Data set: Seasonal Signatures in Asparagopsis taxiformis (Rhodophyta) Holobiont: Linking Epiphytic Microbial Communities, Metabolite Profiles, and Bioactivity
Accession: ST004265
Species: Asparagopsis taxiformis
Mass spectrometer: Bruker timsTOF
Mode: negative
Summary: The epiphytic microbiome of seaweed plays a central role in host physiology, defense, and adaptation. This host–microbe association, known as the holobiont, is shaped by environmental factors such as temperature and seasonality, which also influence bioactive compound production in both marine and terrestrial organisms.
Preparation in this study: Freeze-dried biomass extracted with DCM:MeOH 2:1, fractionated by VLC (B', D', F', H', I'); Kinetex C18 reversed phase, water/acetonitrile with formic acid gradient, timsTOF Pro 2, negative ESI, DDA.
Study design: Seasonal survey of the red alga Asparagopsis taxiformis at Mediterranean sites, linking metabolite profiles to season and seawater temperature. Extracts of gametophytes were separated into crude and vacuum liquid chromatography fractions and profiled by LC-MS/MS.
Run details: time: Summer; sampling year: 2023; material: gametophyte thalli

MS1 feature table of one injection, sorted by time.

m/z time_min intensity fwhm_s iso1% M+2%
700.5155 8.08 2.6e3 12 - -
518.6733 8.08 1.6e3 5 - -
460.6711 8.10 1.3e3 17 - -
283.2646 8.12 2.6e3 7 - -
449.2952 8.12 1.4e3 9 - -
362.7160 8.14 3.5e3 4 - -
364.7141 8.14 2.9e3 5 - -
343.1712 8.14 2.5e3 5 - -
506.6737 8.17 4.3e3 13 - -
504.6758 8.17 3.3e3 13 - -
508.6718 8.17 2.9e3 14 - -
666.0603 8.19 3.4e3 5 - -
269.2855 8.19 2.3e3 4 - -
138.8754 8.21 1.7e3 79 - -
171.1027 8.22 2.3e3 4 - -
469.2399 8.22 1.4e3 4 - -
242.8301 8.24 1.1e3 9 - -
724.5691 8.26 4.3e3 6 - -
658.6578 8.26 4.1e3 6 - -
641.0064 8.28 5.3e3 5 - -
720.5728 8.28 4.9e3 6 - -
221.1553 8.28 3.9e3 8 - -
660.6563 8.28 3.2e3 6 - -
583.5132 8.28 2.4e3 10 - -
321.2054 8.28 1.8e3 7 - -
364.2866 8.28 1.7e3 5 - -
311.2603 8.30 2.6e3 8 - -
443.1421 8.35 1.9e3 39 - -
581.1180 8.39 5.7e3 7 - -
535.1702 8.39 5.2e3 8 - -
499.1934 8.39 4.5e3 7 - -
586.5832 8.39 2.7e3 10 - -
545.1994 8.39 2.7e3 13 - -
459.2752 8.39 2.5e3 5 - -
458.6711 8.39 2.2e3 10 - -
537.1672 8.39 2.2e3 6 - -
579.1191 8.41 5.3e3 7 - -
172.9108 8.41 4.6e3 8 - -
559.2150 8.41 4.1e3 10 - -
584.5848 8.41 3.1e3 10 - -
460.6690 8.41 2.8e3 8 - -
466.6793 8.41 2.7e3 6 - -
464.6797 8.41 2.1e3 5 - -
462.6668 8.41 1.9e3 6 - -
468.6766 8.41 1.7e3 5 - -
186.9263 8.41 1.7e3 7 - -
571.5138 8.50 2.6e3 5 - -
437.0728 8.52 4.5e3 5 - -
184.8639 8.55 1.7e3 20 - -
666.8219 8.57 4.5e3 5 - -
662.8252 8.57 4.3e3 6 - -
609.5292 8.57 2.1e3 7 - -
343.2682 8.57 1.7e3 55 - -
455.2667 8.61 3.3e3 7 - -
489.2692 8.61 1.4e3 28 - -
484.3062 8.67 5.6e3 6 - -
242.8304 8.71 1.4e3 68 - -
365.2189 8.71 1.4e3 11 - -
452.9825 8.73 5.2e3 5 - -
456.9789 8.73 4.6e3 5 - -
429.2478 8.73 2.7e3 68 - -
813.5744 8.77 1.1e3 9 - -
398.3281 8.79 4.2e3 5 - -
172.9584 8.79 1.5e3 34 - -
341.2704 8.83 2.2e3 5 - -
467.2323 8.85 3.4e3 68 - -
414.3231 8.85 3.3e3 9 - -
317.2492 8.85 2.5e3 5 - -
244.8282 8.85 2.5e3 148 - -
368.3173 8.85 2.4e3 9 - -
127.0016 8.85 1.5e3 13 - -
642.5768 8.88 1.3e3 9 - -
821.9855 8.90 4.0e3 5 - -
817.9886 8.90 3.5e3 5 - -
725.2141 8.90 2.9e3 18 - -
154.9477 8.90 1.2e3 9 - -
439.1723 8.94 4.0e3 9 - -
236.1057 8.94 1.2e3 29 - -
293.2487 8.97 3.0e3 15 - -
254.2492 8.97 1.6e3 10 - -
711.1985 8.97 1.5e3 9 - -
367.1624 8.97 1.4e3 20 - -
240.7523 8.97 1.2e3 9 - -
313.1917 9.00 4.9e3 8 - -
621.4052 9.00 4.3e3 10 44 -
373.2027 9.00 3.3e3 8 - -
495.3177 9.00 2.5e3 7 - -
355.2127 9.00 2.4e3 7 - -
411.1699 9.00 2.0e3 21 - -
603.1864 9.05 2.2e3 24 - -
383.1743 9.05 1.3e3 22 - -
739.2291 9.08 2.8e3 13 - -
658.2781 9.10 5.7e3 17 34 -
331.2887 9.10 3.1e3 40 - -
410.2668 9.10 2.3e3 56 - -
553.3130 9.10 1.6e3 26 - -
672.2936 9.13 4.2e3 15 36 -
633.5280 9.13 4.0e3 8 - -
221.0677 9.16 1.3e3 41 - -
755.6419 9.19 4.8e3 9 72 -
321.2420 9.19 4.7e3 7 - -
689.5216 9.19 4.3e3 9 - -
587.4532 9.19 3.5e3 9 - -
363.2525 9.19 2.9e3 7 - -
134.8947 9.19 2.4e3 20 - -
490.1927 9.19 1.9e3 55 - -
447.2381 9.19 1.8e3 43 - -
468.2268 9.21 5.3e3 5 - -
140.9380 9.21 2.9e3 11 - -
488.1942 9.21 2.0e3 48 - -
753.2447 9.21 1.7e3 11 - -
667.3114 9.24 2.2e3 22 - -
555.2103 9.24 2.2e3 12 - -
470.2616 9.24 1.4e3 24 - -
680.3188 9.31 5.8e3 23 - -
516.2885 9.34 4.8e3 24 27 -
481.0969 9.34 3.9e3 7 - -
446.2421 9.34 3.8e3 48 - -
640.3035 9.37 3.6e3 24 - -
666.3035 9.37 3.4e3 26 - -
415.1622 9.37 3.0e3 22 - -
713.4377 9.37 2.2e3 10 - -
496.2821 9.37 2.0e3 24 - -
556.3024 9.37 1.8e3 16 - -
510.2635 9.39 3.1e3 46 - -
702.3303 9.39 2.6e3 24 - -
476.2766 9.39 2.6e3 23 - -
172.9106 9.42 5.2e3 13 - -
617.2023 9.42 1.9e3 22 - -
313.2946 9.42 1.7e3 28 - -
429.1779 9.45 3.5e3 18 - -
668.3186 9.45 2.1e3 49 - -
523.2197 9.45 2.0e3 15 - -
553.1362 9.45 1.5e3 7 - -
487.1923 9.48 5.5e3 67 - -
317.2491 9.48 2.1e3 8 - -
134.8948 9.53 2.7e3 83 - -
477.3599 9.56 2.8e3 10 - -
293.2129 9.59 3.6e3 10 - -
323.2605 9.59 1.8e3 15 - -
680.6209 9.59 1.5e3 39 - -
127.0017 9.59 1.3e3 32 - -
333.2804 9.62 5.7e3 7 - -
625.5602 9.62 4.8e3 13 - -
491.3176 9.62 3.0e3 23 - -
652.2874 9.62 2.5e3 8 - -
236.1053 9.62 1.3e3 19 - -
421.2816 9.62 1.2e3 23 - -
529.4629 9.65 1.6e3 20 - -
443.1940 9.65 1.6e3 11 - -
118.9183 9.65 1.5e3 39 - -
597.2567 9.68 4.9e3 11 - -
720.2959 9.70 3.5e3 11 - -
507.3694 9.70 3.4e3 8 - -
529.2557 9.72 1.7e3 6 - -
459.3476 9.77 2.1e3 10 - -
411.2581 9.77 1.4e3 8 - -
369.3019 9.80 5.0e3 8 - -
509.2843 9.80 4.0e3 9 - -
511.2602 9.80 1.3e3 15 - -
221.1551 9.83 3.4e3 61 - -
459.3291 9.86 2.3e3 7 - -
611.2726 9.86 2.2e3 14 - -
406.2891 9.86 1.8e3 68 - -
383.3533 9.89 2.9e3 14 - -
282.2810 9.89 2.2e3 25 - -
612.2737 9.92 3.8e3 9 - -
475.3217 9.92 3.5e3 13 - -
551.3409 9.92 3.3e3 11 - -
488.2576 9.95 3.9e3 9 - -
365.2656 9.95 3.7e3 52 - -
405.0370 9.95 3.5e3 16 - -
589.4691 9.95 3.5e3 7 - -
631.2898 9.95 3.4e3 86 46 105
523.3468 9.95 2.3e3 7 - -
527.2944 9.95 2.2e3 7 - -
536.2950 9.95 2.1e3 13 - -
305.0037 9.95 2.0e3 11 - -
556.3029 9.98 4.5e3 14 33 -
680.3192 9.98 4.2e3 16 - -
441.2633 9.98 4.1e3 49 - -
332.2971 9.98 3.8e3 16 - -
666.3047 9.98 3.6e3 16 39 -
345.0169 9.98 1.6e3 13 - -
383.3166 10.01 1.9e3 9 - -
411.2754 10.04 2.4e3 8 - -
477.3590 10.04 1.6e3 7 - -
353.2158 10.07 3.7e3 13 - -
639.5767 10.07 3.2e3 7 - -
244.8283 10.07 1.1e3 13 - -
441.3739 10.10 1.6e3 7 - -
405.2867 10.13 5.7e3 70 - -
479.3743 10.13 2.9e3 12 - -
626.2723 10.13 2.9e3 10 - -
720.3220 10.13 1.4e3 21 - -
381.3743 10.15 2.1e3 24 - -
492.3727 10.15 1.5e3 10 - -
585.1994 10.18 5.4e3 8 - -
505.3896 10.18 4.2e3 8 - -
126.9222 10.18 3.7e3 17 - -
631.2051 10.18 3.6e3 7 - -
491.3744 10.18 2.6e3 15 - -
503.3748 10.21 4.6e3 7 31 -
804.5003 10.21 2.8e3 76 - -
489.3593 10.21 2.6e3 17 - -
465.3081 10.21 2.3e3 100 - -
595.3844 10.21 2.2e3 36 - -
481.3030 10.21 1.8e3 112 - -
841.4811 10.24 1.6e3 31 - -
328.2860 10.26 2.9e3 8 - -
453.3956 10.26 2.7e3 10 - -
673.2961 10.26 2.1e3 7 - -
442.2655 10.26 1.5e3 22 - -
236.1058 10.26 1.5e3 85 - -
279.2337 10.26 1.4e3 17 - -
103.0038 10.26 1.1e3 15 - -
771.4422 10.29 3.3e3 15 45 97
704.5721 10.29 1.7e3 20 - -
392.3154 10.32 4.7e3 14 - -
850.5061 10.32 3.7e3 79 59 -
377.2955 10.35 5.4e3 75 - -
492.5942 10.35 1.4e3 57 - -
865.5256 10.35 1.3e3 25 - -
805.5039 10.38 1.4e3 34 - -
571.3278 10.38 1.3e3 10 - -
351.2035 10.41 3.7e3 116 - -
367.2318 10.41 3.2e3 17 - -
655.4214 10.44 2.2e3 10 - -
397.3331 10.46 1.6e3 26 - -
612.5573 10.46 1.5e3 26 - -
367.2631 10.46 1.2e3 31 - -
663.3666 10.50 5.5e3 7 - -
619.3761 10.50 3.5e3 9 - -
332.2953 10.50 2.5e3 17 - -
839.5894 10.50 2.4e3 19 57 -
496.2827 10.50 1.9e3 14 - -
720.3216 10.50 1.7e3 12 - -
680.3185 10.50 1.5e3 14 - -
779.5721 10.50 1.2e3 10 - -
825.5745 10.52 3.2e3 16 50 -
625.3896 10.52 3.0e3 15 - -
226.8352 10.52 2.9e3 80 - -
505.3335 10.52 2.9e3 12 - -
476.2763 10.52 2.3e3 14 - -
391.0217 10.52 2.1e3 12 - -
405.0361 10.52 1.5e3 7 - -
421.1493 10.52 1.4e3 28 - -
494.5925 10.52 1.3e3 61 - -
144.9650 10.55 2.1e3 336 - -
411.1701 10.55 2.0e3 113 - -
682.3346 10.61 5.6e3 10 28 -
723.4248 10.61 3.5e3 7 50 -
615.3632 10.61 1.8e3 59 - -
830.4940 10.61 1.7e3 10 - -
679.3970 10.64 4.9e3 8 - -
876.4861 10.64 3.7e3 8 - -
743.4117 10.64 2.0e3 17 - -
745.4099 10.64 1.8e3 7 - -
728.4217 10.64 1.5e3 7 - -
328.2858 10.66 3.0e3 13 - -
230.8313 10.66 2.9e3 108 - -
570.5105 10.66 2.6e3 10 - -
665.4905 10.66 2.0e3 73 - -
100.9336 10.66 1.8e3 89 - -
710.2669 10.66 1.8e3 7 - -
713.4032 10.66 1.7e3 7 - -
715.4189 10.66 1.5e3 8 - -
704.5723 10.69 2.8e3 14 - -
734.3103 10.69 2.6e3 32 - -
691.5183 10.69 1.8e3 28 - -
771.4432 10.69 1.1e3 7 - -
939.1411 10.72 3.6e3 8 - -
729.4334 10.72 3.3e3 27 53 -
418.3439 10.72 1.7e3 41 - -
691.2872 10.72 1.6e3 25 - -
651.5210 10.72 1.5e3 34 - -
736.2896 10.75 4.9e3 18 - -
489.3593 10.75 4.0e3 8 - -
182.9889 10.75 3.9e3 166 - -
282.2808 10.75 3.8e3 15 - -
525.3110 10.75 3.7e3 80 49 -
732.2947 10.75 3.4e3 8 - -
344.2807 10.75 3.1e3 18 - -
819.3127 10.75 2.4e3 22 - -
511.2613 10.75 1.5e3 38 - -
853.5251 10.75 1.4e3 46 - -
161.1006 10.78 5.0e3 56 - -
505.3895 10.78 4.0e3 8 - -
534.3036 10.78 3.5e3 9 - -
491.3740 10.78 3.1e3 9 - -
141.0171 10.78 2.8e3 25 - -
614.3586 10.78 2.5e3 63 - -
769.5481 10.78 1.3e3 17 - -
170.8453 10.82 4.9e3 80 - -
652.5882 10.82 1.3e3 11 - -
591.4313 10.82 1.3e3 15 - -
760.6209 10.85 2.5e3 60 - -
196.8430 10.85 2.3e3 17 - -
717.5715 10.85 1.4e3 8 - -
232.9253 10.88 5.1e3 8 - -
727.4519 10.88 5.1e3 9 - -
743.4499 10.88 4.4e3 13 38 -
727.4184 10.88 4.4e3 15 43 -
717.4372 10.88 4.1e3 15 51 -
549.3841 10.88 4.0e3 75 - -
724.4563 10.88 3.3e3 78 - -
806.5155 10.88 2.3e3 60 - -
866.5362 10.88 2.1e3 68 - -
637.5060 10.88 2.0e3 27 - -
739.4182 10.88 1.8e3 22 - -
707.4089 10.88 1.4e3 9 - -
433.2636 10.88 1.3e3 15 - -
779.5201 10.88 1.3e3 11 - -
417.3408 10.91 4.6e3 75 - -
762.5809 10.91 4.1e3 63 71 -
288.7790 10.91 3.7e3 39 - -
868.5091 10.91 3.1e3 36 52 -
832.5320 10.91 2.9e3 34 67 -
752.6029 10.91 2.8e3 8 - -
467.2326 10.91 2.8e3 67 - -
735.5282 10.91 2.7e3 52 64 58
657.4136 10.91 2.6e3 11 - -
753.4345 10.91 2.4e3 15 - -
787.5579 10.91 2.3e3 15 - -
725.4042 10.91 2.1e3 17 - -
682.6349 10.91 2.0e3 55 - -
738.4725 10.91 1.9e3 40 - -
732.4529 10.91 1.9e3 8 - -
199.1706 10.91 1.8e3 55 - -
757.4287 10.91 1.8e3 32 - -
599.3700 10.91 1.7e3 41 - -
531.3741 10.91 1.6e3 32 - -
853.3650 10.91 1.5e3 17 - -
671.2968 10.91 1.5e3 17 - -
728.6405 10.91 1.5e3 31 - -
612.3854 10.91 1.4e3 31 - -
754.6560 10.91 1.3e3 24 - -
411.3480 10.94 3.3e3 11 - -
665.5366 10.94 3.0e3 41 48 -
702.5433 10.94 2.9e3 48 - -
561.4389 10.94 2.4e3 60 - -
707.5800 10.94 2.0e3 30 - -
663.5204 10.94 2.0e3 35 - -
726.6258 10.94 2.0e3 49 - -
771.4414 10.94 1.9e3 18 - -
755.4251 10.94 1.7e3 29 - -
237.0988 10.94 1.5e3 48 - -
625.3984 10.94 1.5e3 29 - -
749.5426 10.94 1.4e3 29 - -
365.2190 10.94 1.3e3 28 - -
265.1485 10.94 1.2e3 23 - -
469.2884 10.94 1.2e3 23 - -
716.6094 10.97 4.2e3 71 53 70
539.3274 10.97 3.3e3 50 - -
481.4267 10.97 3.3e3 7 - -
334.7266 10.97 3.0e3 40 - -
852.5210 10.97 2.6e3 64 - -
892.5537 10.97 2.5e3 39 61 -
655.5119 10.97 2.1e3 22 - -
320.9986 10.97 2.1e3 9 - -
363.1855 10.97 1.9e3 87 - -
821.5451 10.97 1.8e3 25 - -
171.1393 10.97 1.6e3 48 - -
867.5407 10.97 1.6e3 41 - -
680.3192 10.97 1.5e3 24 - -
605.4467 10.97 1.4e3 31 - -
425.1857 10.97 1.4e3 11 - -
554.3642 10.97 1.4e3 30 - -
805.5030 10.97 1.4e3 27 - -
228.8333 11.00 5.4e3 80 - -
509.2620 11.00 4.7e3 116 - -
878.5380 11.00 4.5e3 36 51 -
719.5508 11.00 4.1e3 20 46 -
479.3055 11.00 3.2e3 61 43 -
755.5286 11.00 3.1e3 31 - -
299.0451 11.00 3.1e3 65 - -
731.4405 11.00 3.0e3 40 - -
647.3067 11.00 3.0e3 27 - -
737.4702 11.00 2.9e3 50 - -
501.4171 11.00 2.9e3 55 49 -
443.1419 11.00 2.8e3 60 - -
845.6381 11.00 2.7e3 40 60 -
555.2674 11.00 2.4e3 116 - -
174.0775 11.00 2.3e3 33 - -
719.6128 11.00 2.2e3 15 - -
383.1750 11.00 2.2e3 66 - -
446.2425 11.00 2.1e3 37 - -
103.0038 11.00 2.1e3 44 - -
421.1494 11.00 1.9e3 23 - -
719.4862 11.00 1.8e3 12 97 -
799.5566 11.00 1.7e3 22 - -
621.4826 11.00 1.7e3 62 - -
747.5447 11.00 1.7e3 29 - -
719.1325 11.00 1.7e3 11 104 -
706.6359 11.00 1.6e3 15 - -
791.4030 11.00 1.5e3 13 - -
343.2680 11.00 1.5e3 59 - -
718.6570 11.00 1.5e3 9 - -
290.7756 11.00 1.5e3 15 - -
569.2838 11.00 1.4e3 13 - -
